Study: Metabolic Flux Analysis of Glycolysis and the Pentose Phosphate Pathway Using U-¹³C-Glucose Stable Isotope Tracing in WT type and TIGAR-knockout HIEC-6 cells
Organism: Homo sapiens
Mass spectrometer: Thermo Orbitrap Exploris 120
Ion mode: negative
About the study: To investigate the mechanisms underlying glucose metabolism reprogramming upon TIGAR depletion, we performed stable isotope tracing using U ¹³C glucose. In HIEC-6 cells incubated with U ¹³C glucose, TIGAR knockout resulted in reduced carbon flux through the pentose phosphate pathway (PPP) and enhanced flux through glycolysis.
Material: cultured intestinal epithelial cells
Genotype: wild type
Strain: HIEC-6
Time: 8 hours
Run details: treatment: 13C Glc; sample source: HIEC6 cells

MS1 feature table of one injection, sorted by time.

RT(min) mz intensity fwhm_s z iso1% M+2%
8.41 114.9341 5.9e5 5 - - -
8.43 168.9894 5.7e5 2 - - -
8.43 132.9002 3.5e5 7 - - -
8.43 195.9058 9.9e5 2 - - -
8.43 114.9341 5.5e5 1 - - -
8.43 137.8918 2.4e5 4 - - -
8.43 176.8953 3.1e5 3 - - -
8.45 271.9404 2.0e5 114 - - -
8.47 136.8917 1.8e6 1 - - -
8.47 176.8953 3.1e5 2 - - -
8.48 73.0295 1.7e5 7 - - -
8.48 158.9392 7.4e5 3 - - -
8.48 195.9058 9.3e5 5 - - -
8.48 114.9343 4.9e5 2 - - -
8.49 117.9287 1.2e6 2 - - -
8.49 119.9470 1.8e5 18 - - -
8.50 92.9280 1.7e5 20 - - -
8.51 73.0295 1.8e5 2 - - -
8.53 117.9287 1.2e6 2 - - -
8.53 118.9269 3.4e5 7 - - -
8.54 192.9114 3.2e5 2 - - -
8.55 117.9287 1.2e6 2 - - -
8.55 137.8918 2.4e5 3 - - -
8.55 114.9341 5.5e5 2 - - -
8.55 92.9280 1.6e5 3 - - -
8.56 195.9058 8.6e5 1 - - -
8.56 192.9114 3.0e5 2 - - -
8.57 191.9838 2.2e5 3 - - -
8.58 168.9896 5.5e5 2 - - -
8.58 118.9269 3.1e5 3 - - -
8.59 141.0169 8.6e5 14 - - -
8.59 168.9894 6.0e5 4 - - -
8.59 137.8918 2.5e5 2 - - -
8.60 117.9287 1.1e6 2 - - -
8.60 73.0295 1.8e5 4 - - -
8.60 114.9341 5.4e5 4 - - -
8.61 192.9114 3.0e5 5 - - -
8.61 99.9257 2.6e5 10 - - -
8.61 137.8918 2.2e5 2 - - -
8.61 163.8403 1.9e5 16 - - -
8.61 119.9470 1.8e5 2 - - -
8.62 176.8953 2.6e5 6 - - -
8.63 191.9840 1.9e5 1 - - -
8.63 73.0295 1.7e5 2 - - -
8.64 132.9002 3.7e5 2 - - -
8.64 118.9269 3.2e5 4 - - -
8.64 92.9280 2.1e5 8 - - -
8.65 135.8950 6.1e5 2 - - -
8.65 229.9298 2.6e5 136 - - -
8.67 137.8918 2.6e5 2 - - -
8.67 117.9287 1.2e6 5 - - -
8.67 195.9058 8.0e5 7 - - -
8.67 217.8539 5.1e5 7 - - -
8.68 137.8918 2.0e5 2 - - -
8.68 165.8373 2.2e5 14 - - -
8.69 114.9341 5.4e5 6 - - -
8.69 119.9470 2.0e5 5 - - -
8.70 118.9269 3.3e5 3 - - -
8.70 176.8952 2.1e5 1 - - -
8.70 163.8403 2.5e5 3 - - -
8.70 137.8918 2.3e5 1 - - -
8.70 159.9392 1.7e5 4 - - -
8.71 99.9257 2.5e5 2 - - -
8.72 176.8953 2.2e5 13 - - -
8.72 191.9838 2.1e5 2 - - -
8.73 132.9002 3.4e5 6 - - -
8.73 92.9280 2.3e5 7 - - -
8.74 168.9894 6.3e5 7 - - -
8.74 135.8948 7.4e5 6 - - -
8.74 118.9269 2.9e5 3 - - -
8.74 165.8373 2.7e5 5 - - -
8.74 137.8918 2.5e5 3 1 10 -
8.75 163.8403 2.5e5 1 - - -
8.77 132.9002 3.3e5 4 - - -
8.77 163.8403 2.7e5 3 - - -
8.77 99.9257 2.4e5 9 - - -
8.78 160.9359 2.9e5 1 - - -
8.78 119.9470 2.4e5 7 - - -
8.78 73.0295 1.9e5 9 - - -
8.79 141.0169 8.5e5 2 - - -
8.79 195.9058 6.3e5 29 - - -
8.80 168.9894 6.5e5 4 - - -
8.81 165.8373 3.1e5 2 - - -
8.81 94.9251 1.7e5 6 - - -
8.81 137.8918 2.3e5 2 - - -
8.82 119.9470 2.3e5 3 - - -
8.82 98.9490 1.6e5 7 - - -
8.83 92.9280 2.3e5 1 - - -
8.85 118.9269 2.9e5 3 1 5 -
8.85 191.9838 1.8e5 5 1 7 -
8.85 119.9470 2.5e5 2 - - -
8.86 114.9341 5.3e5 4 - - -
8.86 163.8403 3.8e5 3 - - -
8.86 92.9280 2.6e5 3 - - -
8.86 191.9838 1.6e5 3 1 8 -
8.87 217.8539 5.3e5 43 - - -
8.88 168.9894 6.8e5 5 - - -
8.88 146.9660 1.7e5 7 - - -
8.89 137.8918 2.4e5 4 - - -
8.90 114.9341 5.3e5 3 - - -
8.90 99.9257 2.5e5 6 - - -
8.90 137.8920 2.0e5 1 - - -
8.90 73.0295 1.8e5 3 - - -
8.91 135.8948 7.4e5 9 1 8 -
8.91 163.8403 4.5e5 2 - - -
8.91 165.8373 4.4e5 4 - - -
8.91 160.9359 4.1e5 1 - - -
8.91 94.9251 1.7e5 4 - - -
8.92 141.0169 7.9e5 2 - - -
8.92 92.9280 2.3e5 3 - - -
8.92 161.9136 1.7e5 7 - - -
8.93 163.8403 4.5e5 2 - - -
8.93 73.0295 1.8e5 4 - - -
8.93 168.9894 6.8e5 2 - - -
8.94 137.8918 2.3e5 5 1 7 -
8.94 119.9470 2.7e5 1 - - -
8.94 208.8249 1.9e5 25 - - -
8.94 98.9491 1.7e5 16 - - -
8.95 118.9269 3.2e5 5 - - -
8.96 119.9470 2.5e5 1 - - -
8.97 159.9392 2.4e5 16 - - -
8.97 99.9257 2.2e5 2 - - -
8.97 117.9287 1.2e6 17 - - -
8.97 135.8948 7.2e5 3 - - -
8.97 132.9002 3.3e5 4 - - -
8.97 234.8199 2.9e5 47 - - -
8.97 209.1547 2.4e5 41 - - -
8.98 158.9393 8.8e5 2 - - -
8.99 141.0169 9.3e5 3 - - -
8.99 92.9280 2.6e5 3 - - -
9.00 168.9894 7.3e5 4 - - -
9.00 120.0316 1.8e5 37 - - -
9.00 99.9257 2.0e5 1 - - -
9.01 119.9470 3.1e5 11 - - -
9.01 161.9136 1.7e5 6 - - -
9.01 159.9392 2.8e5 7 - - -
9.02 141.0169 8.6e5 3 - - -
9.03 168.9894 7.2e5 2 - - -
9.03 135.8948 6.6e5 2 - - -
9.03 156.9210 2.0e5 23 - - -
9.03 114.9341 5.7e5 5 - - -
9.04 85.0043 1.7e5 59 - - -
9.04 165.8373 5.3e5 14 - - -
9.04 114.9343 4.7e5 2 - - -
9.05 118.9269 3.0e5 2 - - -
9.05 92.9280 2.7e5 7 - - -
9.05 167.8344 1.8e5 9 - - -
9.05 114.9493 1.8e5 35 - - -
9.05 101.0608 1.7e5 14 - - -
9.05 160.9358 4.9e5 1 - - -
9.06 135.8948 6.8e5 4 - - -
9.06 136.8917 1.8e6 7 - - -
9.06 132.9002 3.0e5 3 - - -
9.06 73.0295 2.0e5 6 - - -
9.09 85.0043 1.8e5 27 - - -
9.10 163.8403 5.4e5 5 - - -
9.10 158.9393 9.7e5 1 - - -
9.10 384.9715 5.0e5 106 - - -
9.11 118.9269 3.1e5 3 - - -
9.11 199.8510 1.7e5 12 - - -
9.12 168.9893 7.5e5 2 - - -
9.12 118.9269 3.1e5 2 - - -
9.12 99.9257 2.4e5 8 - - -
9.13 141.0169 8.9e5 6 - - -
9.13 160.9355 6.7e5 5 - - -
9.13 135.8948 6.4e5 8 - - -
9.14 168.9894 7.0e5 1 - - -
9.14 154.9474 2.3e5 33 - - -
9.14 146.9660 2.0e5 13 - - -
9.14 94.9251 1.8e5 11 - - -
9.14 136.8917 1.7e6 3 - - -
9.14 92.9280 2.7e5 2 - - -
9.16 163.8403 5.4e5 3 - - -
9.16 168.9894 7.4e5 2 - - -
9.16 160.9355 6.1e5 3 - - -
9.17 141.0170 6.8e5 2 - - -
9.18 94.9250 1.6e5 1 - - -
9.18 146.9660 2.0e5 2 - - -
9.19 117.9287 1.1e6 1 - - -
9.19 101.0608 1.8e5 5 - - -
9.20 168.9894 7.0e5 1 - - -
9.20 165.8373 5.8e5 7 - - -
9.20 209.8227 2.6e5 64 - - -
9.20 116.9725 1.8e5 2 - - -
9.21 118.9269 3.1e5 6 - - -
9.21 172.9579 1.8e5 23 - - -
9.21 227.2017 1.7e5 43 - - -
9.22 117.9287 1.1e6 1 - - -
9.22 119.9470 3.4e5 6 - - -
9.22 161.9136 1.8e5 3 - - -
9.22 136.8917 1.7e6 8 - - -
9.22 163.8403 6.1e5 8 - - -
9.23 92.9280 2.8e5 2 - - -
9.23 168.9894 7.5e5 3 - - -
9.23 135.8948 6.4e5 3 - - -
9.24 114.9341 5.8e5 3 - - -
9.25 256.8463 3.8e5 43 - - -
9.25 256.2363 2.4e5 47 - - -
9.26 165.8373 5.9e5 1 - - -
9.26 118.9269 3.2e5 2 - - -
